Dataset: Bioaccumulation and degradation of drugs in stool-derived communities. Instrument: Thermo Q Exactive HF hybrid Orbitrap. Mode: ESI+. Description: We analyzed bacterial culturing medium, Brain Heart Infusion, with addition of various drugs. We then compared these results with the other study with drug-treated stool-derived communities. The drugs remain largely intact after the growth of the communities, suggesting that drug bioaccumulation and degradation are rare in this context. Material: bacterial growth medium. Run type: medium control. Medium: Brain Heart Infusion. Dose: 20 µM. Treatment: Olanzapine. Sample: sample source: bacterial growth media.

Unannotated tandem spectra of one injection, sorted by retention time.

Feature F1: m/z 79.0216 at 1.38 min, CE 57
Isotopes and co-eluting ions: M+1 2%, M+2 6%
main peaks, above 10% of base peak:
61.0112 63.9983 79.0217
other peaks, below 10%:
62.0190 62.9905

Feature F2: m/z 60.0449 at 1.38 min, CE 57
main peaks, above 10% of base peak:
60.0450
other peaks, below 10%:
50.9297

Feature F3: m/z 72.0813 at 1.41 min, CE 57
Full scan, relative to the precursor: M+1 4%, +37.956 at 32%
main peaks, above 10% of base peak:
55.0548 57.0579 72.0813
other peaks, below 10%:
53.0392 56.0501

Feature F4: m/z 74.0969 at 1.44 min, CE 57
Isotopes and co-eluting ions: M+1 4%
main peaks, above 10% of base peak:
74.0970
other peaks, below 10%:
56.0501 57.0705 58.0657 59.0736

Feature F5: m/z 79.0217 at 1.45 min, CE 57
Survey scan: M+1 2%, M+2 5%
main peaks, above 10% of base peak:
61.0112 63.9983 79.0217
other peaks, below 10%:
62.0191 62.9905

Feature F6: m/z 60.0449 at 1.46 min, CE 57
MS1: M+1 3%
main peaks, above 10% of base peak:
60.0449
other peaks, below 10%:
55.0608

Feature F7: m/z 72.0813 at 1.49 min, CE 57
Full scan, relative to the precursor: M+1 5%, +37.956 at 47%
main peaks, above 10% of base peak:
55.0548 56.0501 57.0579 72.0813
other peaks, below 10%:
53.0392

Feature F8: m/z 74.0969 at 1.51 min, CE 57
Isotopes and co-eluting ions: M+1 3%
main peaks, above 10% of base peak:
74.0969
other peaks, below 10%:
56.0501 57.0705 58.0657 59.0736

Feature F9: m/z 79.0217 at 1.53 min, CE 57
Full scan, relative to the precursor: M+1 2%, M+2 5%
main peaks, above 10% of base peak:
61.0112 63.9983 79.0217
other peaks, below 10%:
62.0190 62.9905

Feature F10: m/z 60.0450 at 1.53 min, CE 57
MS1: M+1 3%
main peaks, above 10% of base peak:
60.0450
other peaks, below 10%:
60.0674 60.0813

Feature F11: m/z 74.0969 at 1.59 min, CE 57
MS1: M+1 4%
main peaks, above 10% of base peak:
74.0969
other peaks, below 10%:
56.0500 57.0705 58.0656 59.0736

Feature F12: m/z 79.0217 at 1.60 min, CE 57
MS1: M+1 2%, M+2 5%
main peaks, above 10% of base peak:
61.0112 63.9983 79.0217
other peaks, below 10%:
62.0191 62.9905

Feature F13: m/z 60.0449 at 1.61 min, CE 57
main peaks, above 10% of base peak:
60.0450
other peaks, below 10%:
60.0814

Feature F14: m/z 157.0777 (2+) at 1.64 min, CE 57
main peaks, above 10% of base peak:
58.0657 101.1076 169.0760 198.0246 213.0480
other peaks, below 10%:
99.0919 179.0602 180.0686 186.0372 212.0400

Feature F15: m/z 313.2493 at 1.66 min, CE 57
main peaks, above 10% of base peak:
84.0812 198.0247 213.0482 256.0903 282.1062
other peaks, below 10%:
115.0546 169.0761 179.0605 180.0685 186.0373

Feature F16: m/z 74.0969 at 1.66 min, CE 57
main peaks, above 10% of base peak:
57.0704 74.0969
other peaks, below 10%:
56.0500

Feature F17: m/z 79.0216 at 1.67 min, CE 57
main peaks, above 10% of base peak:
61.0112 63.9983 79.0217
other peaks, below 10%:
62.0190 62.9904

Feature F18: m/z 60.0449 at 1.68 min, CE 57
main peaks, above 10% of base peak:
60.0449 60.0813

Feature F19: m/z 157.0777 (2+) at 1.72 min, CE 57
main peaks, above 10% of base peak:
58.0657 101.1077 169.0760 180.0681 198.0247 213.0480
other peaks, below 10%:
99.0918 179.0608 186.0377 212.0409

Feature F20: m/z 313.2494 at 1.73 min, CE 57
main peaks, above 10% of base peak:
84.0812 198.0245 213.0481 256.0902 282.1054
other peaks, below 10%:
115.0543 169.0761 179.0604 180.0684 186.0374

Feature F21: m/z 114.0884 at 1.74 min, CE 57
main peaks, above 10% of base peak:
72.0448 86.0717 104.0824
other peaks, below 10%:
114.0905

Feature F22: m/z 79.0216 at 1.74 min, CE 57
main peaks, above 10% of base peak:
61.0112 63.9983 79.0217
other peaks, below 10%:
62.0190 62.9904

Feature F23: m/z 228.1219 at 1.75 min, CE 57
main peaks, above 10% of base peak:
114.0664 115.0703
other peaks, below 10%:
86.0716

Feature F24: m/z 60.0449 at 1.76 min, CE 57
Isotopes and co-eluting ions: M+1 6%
main peaks, above 10% of base peak:
60.0450 60.0643 60.0813

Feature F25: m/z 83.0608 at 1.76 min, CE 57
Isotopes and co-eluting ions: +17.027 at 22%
main peaks, above 10% of base peak:
83.0608
other peaks, below 10%:
55.0549 56.0500

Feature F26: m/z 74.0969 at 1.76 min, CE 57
main peaks, above 10% of base peak:
74.0970
other peaks, below 10%:
56.0502 57.0705

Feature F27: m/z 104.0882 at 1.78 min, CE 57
main peaks, above 10% of base peak:
58.0657 60.0814
other peaks, below 10%:
59.0734

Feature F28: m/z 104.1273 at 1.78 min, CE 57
main peaks, above 10% of base peak:
58.0657 60.0814
other peaks, below 10%:
59.0736

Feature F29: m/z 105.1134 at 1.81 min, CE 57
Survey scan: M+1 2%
main peaks, above 10% of base peak:
60.0814 61.0847 105.1107
other peaks, below 10%:
58.0658 59.0691

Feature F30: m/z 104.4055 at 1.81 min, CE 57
main peaks, above 10% of base peak:
58.0657 60.0814
other peaks, below 10%:
59.0736

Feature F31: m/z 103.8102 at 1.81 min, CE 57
main peaks, above 10% of base peak:
58.0657 60.0814
other peaks, below 10%:
59.0735

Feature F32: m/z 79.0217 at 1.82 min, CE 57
main peaks, above 10% of base peak:
61.0113 63.9983 79.0217
other peaks, below 10%:
62.0191 62.9905

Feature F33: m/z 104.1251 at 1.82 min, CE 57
main peaks, above 10% of base peak:
58.0657 60.0814
other peaks, below 10%:
59.0735

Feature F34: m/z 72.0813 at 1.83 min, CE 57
main peaks, above 10% of base peak:
55.0548 72.0813
other peaks, below 10%:
53.0393 56.0502 57.0579

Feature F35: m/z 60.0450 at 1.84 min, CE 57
main peaks, above 10% of base peak:
60.0450 60.0643 60.0813

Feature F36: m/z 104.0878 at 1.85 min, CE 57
main peaks, above 10% of base peak:
58.0657 60.0814
other peaks, below 10%:
59.0736

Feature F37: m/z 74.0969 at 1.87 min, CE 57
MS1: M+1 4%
main peaks, above 10% of base peak:
74.0969
other peaks, below 10%:
56.0501 57.0341 57.0705

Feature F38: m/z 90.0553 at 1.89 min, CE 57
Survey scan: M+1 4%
main peaks, above 10% of base peak:
55.9704 72.0813 76.8841 83.9993 90.0556

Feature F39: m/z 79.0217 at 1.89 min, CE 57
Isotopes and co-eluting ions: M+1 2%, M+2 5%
main peaks, above 10% of base peak:
61.0112 63.9983 79.0217
other peaks, below 10%:
62.0190 62.9905

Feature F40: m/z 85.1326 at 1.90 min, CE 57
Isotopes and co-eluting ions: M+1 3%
main peaks, above 10% of base peak:
50.9078 68.0504 68.0611

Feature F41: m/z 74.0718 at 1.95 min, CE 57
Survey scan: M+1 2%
main peaks, above 10% of base peak:
57.0453 74.0718

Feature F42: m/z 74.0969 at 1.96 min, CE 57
main peaks, above 10% of base peak:
57.0453
other peaks, below 10%:
74.0969

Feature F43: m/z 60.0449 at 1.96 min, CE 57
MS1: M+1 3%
main peaks, above 10% of base peak:
60.0450 60.0582 60.0643
other peaks, below 10%:
59.9187

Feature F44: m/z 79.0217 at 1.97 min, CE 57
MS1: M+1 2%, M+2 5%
main peaks, above 10% of base peak:
61.0112 63.9983 79.0217
other peaks, below 10%:
62.0190 62.9905

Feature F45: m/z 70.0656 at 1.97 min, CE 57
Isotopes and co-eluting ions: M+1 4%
main peaks, above 10% of base peak:
70.0657
other peaks, below 10%:
68.0501

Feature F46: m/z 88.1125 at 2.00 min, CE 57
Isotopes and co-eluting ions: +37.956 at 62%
main peaks, above 10% of base peak:
70.0656 88.1125
other peaks, below 10%:
68.0216 71.0495

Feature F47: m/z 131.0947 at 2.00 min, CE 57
main peaks, above 10% of base peak:
70.0656 71.0690 113.0909
other peaks, below 10%:
72.0530

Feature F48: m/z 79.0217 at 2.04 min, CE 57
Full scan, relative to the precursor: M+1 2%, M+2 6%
main peaks, above 10% of base peak:
61.0112 63.9983 79.0217
other peaks, below 10%:
62.0190 62.9905

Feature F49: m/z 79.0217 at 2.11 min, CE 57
main peaks, above 10% of base peak:
61.0112 63.9983 79.0217
other peaks, below 10%:
62.0191 62.9905

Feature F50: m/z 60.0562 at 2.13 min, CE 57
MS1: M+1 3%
main peaks, above 10% of base peak:
60.0562 60.0641

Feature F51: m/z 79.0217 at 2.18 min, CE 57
main peaks, above 10% of base peak:
61.0112 63.9983 79.0217
other peaks, below 10%:
62.0191 62.9906

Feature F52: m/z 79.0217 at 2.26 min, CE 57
main peaks, above 10% of base peak:
61.0112 63.9983 79.0217
other peaks, below 10%:
62.0191 62.9905

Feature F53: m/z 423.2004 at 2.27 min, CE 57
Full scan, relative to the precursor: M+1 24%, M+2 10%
main peaks, above 10% of base peak:
423.2004
other peaks, below 10%:
324.1312

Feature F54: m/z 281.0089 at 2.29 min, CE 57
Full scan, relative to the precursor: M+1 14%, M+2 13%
main peaks, above 10% of base peak:
281.0090
other peaks, below 10%:
57.0074 63.0569 112.8953

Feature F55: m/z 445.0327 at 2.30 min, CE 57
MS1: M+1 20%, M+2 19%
main peaks, above 10% of base peak:
241.9981

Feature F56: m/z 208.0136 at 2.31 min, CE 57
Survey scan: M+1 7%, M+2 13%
main peaks, above 10% of base peak:
208.0138
other peaks, below 10%:
84.0942 89.8669 183.8905

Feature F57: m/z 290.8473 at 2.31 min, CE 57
main peaks, above 10% of base peak:
122.9248 206.8864

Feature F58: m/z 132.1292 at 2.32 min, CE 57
main peaks, above 10% of base peak:
86.0968

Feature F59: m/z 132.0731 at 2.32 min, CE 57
main peaks, above 10% of base peak:
86.0969

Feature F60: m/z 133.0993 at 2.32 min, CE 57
main peaks, above 10% of base peak:
86.0969 87.1001

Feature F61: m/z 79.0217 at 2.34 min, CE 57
main peaks, above 10% of base peak:
61.0112 63.9983 79.0217
other peaks, below 10%:
62.0191 62.9906

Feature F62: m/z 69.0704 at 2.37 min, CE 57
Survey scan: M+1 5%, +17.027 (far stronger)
main peaks, above 10% of base peak:
52.6676 53.0030 53.0393 57.4127 62.7222 67.0547 69.0704

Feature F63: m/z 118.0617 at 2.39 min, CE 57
main peaks, above 10% of base peak:
58.0657 59.0735

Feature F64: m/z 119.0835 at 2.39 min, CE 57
main peaks, above 10% of base peak:
58.0657 59.0691 59.0735 60.0769

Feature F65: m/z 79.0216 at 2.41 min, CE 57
main peaks, above 10% of base peak:
61.0113 63.9983 79.0217
other peaks, below 10%:
62.0191 62.9904

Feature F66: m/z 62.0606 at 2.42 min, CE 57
main peaks, above 10% of base peak:
62.0606

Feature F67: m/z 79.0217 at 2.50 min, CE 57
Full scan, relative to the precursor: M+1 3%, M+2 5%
main peaks, above 10% of base peak:
61.0112 63.9983 79.0217
other peaks, below 10%:
62.0191 62.9904

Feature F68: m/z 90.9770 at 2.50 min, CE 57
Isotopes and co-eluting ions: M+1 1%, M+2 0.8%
main peaks, above 10% of base peak:
62.9822

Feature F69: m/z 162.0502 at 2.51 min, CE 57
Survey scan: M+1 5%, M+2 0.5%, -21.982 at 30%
main peaks, above 10% of base peak:
162.0502
other peaks, below 10%:
70.0802 103.0388

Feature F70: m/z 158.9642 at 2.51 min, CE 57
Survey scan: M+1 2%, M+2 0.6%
main peaks, above 10% of base peak:
90.9771
other peaks, below 10%:
72.0813

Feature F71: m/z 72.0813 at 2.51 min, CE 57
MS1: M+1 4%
main peaks, above 10% of base peak:
55.0548 56.0501 57.0579 72.0813
other peaks, below 10%:
53.0392

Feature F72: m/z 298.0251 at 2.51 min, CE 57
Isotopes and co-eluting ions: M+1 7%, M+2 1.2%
main peaks, above 10% of base peak:
162.0502

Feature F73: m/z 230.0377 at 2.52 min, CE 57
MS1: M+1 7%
main peaks, above 10% of base peak:
162.0502

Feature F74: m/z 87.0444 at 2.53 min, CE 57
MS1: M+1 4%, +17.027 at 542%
main peaks, above 10% of base peak:
70.0374 87.0445
other peaks, below 10%:
55.8898 69.0343

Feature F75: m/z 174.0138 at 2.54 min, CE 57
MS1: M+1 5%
main peaks, above 10% of base peak:
70.0656 174.0139
other peaks, below 10%:
71.0497 114.0556 156.1022

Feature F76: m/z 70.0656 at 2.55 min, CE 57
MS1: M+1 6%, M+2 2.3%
main peaks, above 10% of base peak:
70.0656
other peaks, below 10%:
68.0500

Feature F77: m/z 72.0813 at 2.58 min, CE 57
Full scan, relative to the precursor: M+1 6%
main peaks, above 10% of base peak:
55.0548 56.0501 57.0579 72.0813
other peaks, below 10%:
53.0392

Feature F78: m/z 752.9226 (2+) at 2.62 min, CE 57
main peaks, above 10% of base peak:
115.0868 215.1391 226.1187 340.1617 453.2460 635.3509 636.3375 653.3618 852.4824 853.4832

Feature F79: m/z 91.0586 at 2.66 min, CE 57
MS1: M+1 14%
main peaks, above 10% of base peak:
53.1120 57.3761 58.5347 59.1516 60.2410 62.1889 62.8260 65.0391 75.5380 91.0598

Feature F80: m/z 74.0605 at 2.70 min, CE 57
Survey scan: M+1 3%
main peaks, above 10% of base peak:
56.0501 57.0341 74.0605

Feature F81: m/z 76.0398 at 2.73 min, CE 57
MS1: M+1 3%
main peaks, above 10% of base peak:
76.0398
other peaks, below 10%:
53.6637 55.2586 65.4452

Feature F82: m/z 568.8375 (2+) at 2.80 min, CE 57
main peaks, above 10% of base peak:
84.0448 84.0812 86.0968 115.0868 129.1023 226.1186 230.1135 680.3984 907.5608
other peaks, below 10%:
213.0873

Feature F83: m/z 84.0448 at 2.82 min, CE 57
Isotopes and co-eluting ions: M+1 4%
main peaks, above 10% of base peak:
56.0501 84.0448

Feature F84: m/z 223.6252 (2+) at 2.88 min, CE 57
main peaks, above 10% of base peak:
56.0501 61.0112 70.0656 74.0605 84.0812 104.0531 129.1025 199.6237 244.1656 315.2027

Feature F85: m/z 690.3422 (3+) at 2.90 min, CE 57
main peaks, above 10% of base peak:
235.1188 269.1065 323.1709 331.1613 428.2139 747.8712 748.3717 821.4058 821.9061 822.4042

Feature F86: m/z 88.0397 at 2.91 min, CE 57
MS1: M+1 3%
main peaks, above 10% of base peak:
88.0397
other peaks, below 10%:
70.0292

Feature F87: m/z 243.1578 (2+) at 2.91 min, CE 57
main peaks, above 10% of base peak:
69.0704 70.0657 84.0448 84.0812 86.0969 354.2137 355.1973
other peaks, below 10%:
83.0609 131.1180 147.1128

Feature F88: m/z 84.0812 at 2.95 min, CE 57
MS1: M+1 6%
main peaks, above 10% of base peak:
56.0501 84.0812
other peaks, below 10%:
55.0548 67.0548 69.0578

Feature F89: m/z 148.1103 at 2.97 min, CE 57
main peaks, above 10% of base peak:
84.0812 85.0845 131.0899
other peaks, below 10%:
56.0501 57.0534 68.0580

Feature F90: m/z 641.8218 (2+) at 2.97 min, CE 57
main peaks, above 10% of base peak:
93.0450 110.0715 217.1184 235.1189 269.1066 314.1708 533.7655 641.8213 969.4722 970.4733

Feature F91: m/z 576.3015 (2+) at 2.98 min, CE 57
main peaks, above 10% of base peak:
83.0608 84.0448 110.0715 155.0928 217.1185 235.1186 266.1247 314.1707 576.3011 838.4313

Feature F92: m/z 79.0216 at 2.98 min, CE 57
main peaks, above 10% of base peak:
61.0112 63.9983 79.0217
other peaks, below 10%:
62.0190 62.9905

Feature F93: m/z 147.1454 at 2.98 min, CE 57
main peaks, above 10% of base peak:
84.0812 130.0864
other peaks, below 10%:
56.0500 67.0548

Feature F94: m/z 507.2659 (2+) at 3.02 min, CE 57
main peaks, above 10% of base peak:
83.0609 84.0812 93.0451 110.0716 129.1025 244.1658 507.2656
other peaks, below 10%:
147.1129 748.3704 770.3669

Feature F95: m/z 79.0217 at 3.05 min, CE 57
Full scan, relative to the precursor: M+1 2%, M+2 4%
main peaks, above 10% of base peak:
61.0112 63.9983 79.0217
other peaks, below 10%:
62.0191 62.9905

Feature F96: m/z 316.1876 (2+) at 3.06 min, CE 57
main peaks, above 10% of base peak:
56.0501 70.0657 83.0609 84.0812 93.0451 110.0716 129.1025 156.0769 316.1878
other peaks, below 10%:
494.3094

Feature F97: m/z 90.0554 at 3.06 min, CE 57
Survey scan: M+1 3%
main peaks, above 10% of base peak:
62.8234 72.0813 90.0553

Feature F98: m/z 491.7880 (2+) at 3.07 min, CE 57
main peaks, above 10% of base peak:
84.0812 86.0968 100.0761 110.0715 425.7610 491.7881
other peaks, below 10%:
70.0657 83.0610 197.1287 483.2747

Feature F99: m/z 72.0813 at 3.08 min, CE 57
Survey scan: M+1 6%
main peaks, above 10% of base peak:
55.0548 56.0501 57.0579 72.0813
other peaks, below 10%:
53.0392

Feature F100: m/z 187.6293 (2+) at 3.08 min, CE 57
main peaks, above 10% of base peak:
70.0657 72.0812 84.0812 246.1559
other peaks, below 10%:
56.0500 60.0560 112.0872 129.1021 146.0596 175.1187

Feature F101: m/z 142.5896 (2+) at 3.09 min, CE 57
main peaks, above 10% of base peak:
67.0547 83.0611 84.0812 93.0450 110.0716
other peaks, below 10%:
56.0500 82.0532 83.0425 95.0492 111.0745

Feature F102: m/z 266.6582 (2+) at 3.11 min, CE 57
main peaks, above 10% of base peak:
56.0501 84.0448 84.0812 129.1023 258.1448 266.6575
other peaks, below 10%:
70.0656 83.0610 130.0866 387.1870

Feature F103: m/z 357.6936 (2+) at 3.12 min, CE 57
main peaks, above 10% of base peak:
70.0657 83.0607 84.0814 110.0716 116.0709 211.1183 286.1639 300.1624 309.1674 357.6929

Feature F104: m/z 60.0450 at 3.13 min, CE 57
main peaks, above 10% of base peak:
60.0450
other peaks, below 10%:
60.0814

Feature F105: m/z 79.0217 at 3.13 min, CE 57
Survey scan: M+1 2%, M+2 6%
main peaks, above 10% of base peak:
61.0112 63.9982 79.0216
other peaks, below 10%:
62.0190 62.9904

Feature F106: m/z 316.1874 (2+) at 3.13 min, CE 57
main peaks, above 10% of base peak:
70.0657 83.0609 84.0812 93.0450 110.0715 129.1025 156.0768 316.1874
other peaks, below 10%:
56.0501 494.3113

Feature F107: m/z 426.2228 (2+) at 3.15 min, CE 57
main peaks, above 10% of base peak:
70.0657 83.0605 93.0452 110.0716 156.0770 211.1203 235.1187 253.1296 426.2222 599.3150

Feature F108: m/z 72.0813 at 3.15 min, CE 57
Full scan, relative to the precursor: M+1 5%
main peaks, above 10% of base peak:
55.0548 56.0500 57.0579 72.0813
other peaks, below 10%:
53.0391

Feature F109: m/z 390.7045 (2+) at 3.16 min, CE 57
main peaks, above 10% of base peak:
70.0657 83.0608 84.0811 93.0452 110.0715 156.0772 235.1181 253.1298 390.7040 528.2798

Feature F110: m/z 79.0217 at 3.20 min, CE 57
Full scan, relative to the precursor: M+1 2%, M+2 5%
main peaks, above 10% of base peak:
61.0112 63.9983 79.0217
other peaks, below 10%:
62.0191 62.9905

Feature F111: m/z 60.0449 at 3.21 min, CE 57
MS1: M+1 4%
main peaks, above 10% of base peak:
60.0450
other peaks, below 10%:
50.8520 52.0612 52.6466

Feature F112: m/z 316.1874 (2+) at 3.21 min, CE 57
main peaks, above 10% of base peak:
70.0657 83.0610 84.0812 93.0449 110.0715 129.1022 156.0770 316.1863
other peaks, below 10%:
56.0501 494.3062

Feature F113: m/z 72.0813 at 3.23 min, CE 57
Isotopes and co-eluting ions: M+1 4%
main peaks, above 10% of base peak:
55.0548 56.0501 57.0579 72.0813
other peaks, below 10%:
53.0392

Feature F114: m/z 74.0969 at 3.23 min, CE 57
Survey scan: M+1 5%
main peaks, above 10% of base peak:
56.0501 74.0969
other peaks, below 10%:
54.1929 57.0341 57.0706 61.3334 64.4074

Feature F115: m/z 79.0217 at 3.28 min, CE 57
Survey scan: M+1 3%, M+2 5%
main peaks, above 10% of base peak:
61.0112 63.9983 79.0217
other peaks, below 10%:
62.0190 62.9905

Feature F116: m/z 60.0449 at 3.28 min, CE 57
main peaks, above 10% of base peak:
60.0450
other peaks, below 10%:
54.2016

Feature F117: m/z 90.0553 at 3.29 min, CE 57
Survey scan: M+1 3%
main peaks, above 10% of base peak:
58.6652 72.0814 80.3276 88.2486 90.0553

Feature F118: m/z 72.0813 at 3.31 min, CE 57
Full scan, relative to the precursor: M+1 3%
main peaks, above 10% of base peak:
55.0548 56.0501 57.0579 72.0813
other peaks, below 10%:
53.0392
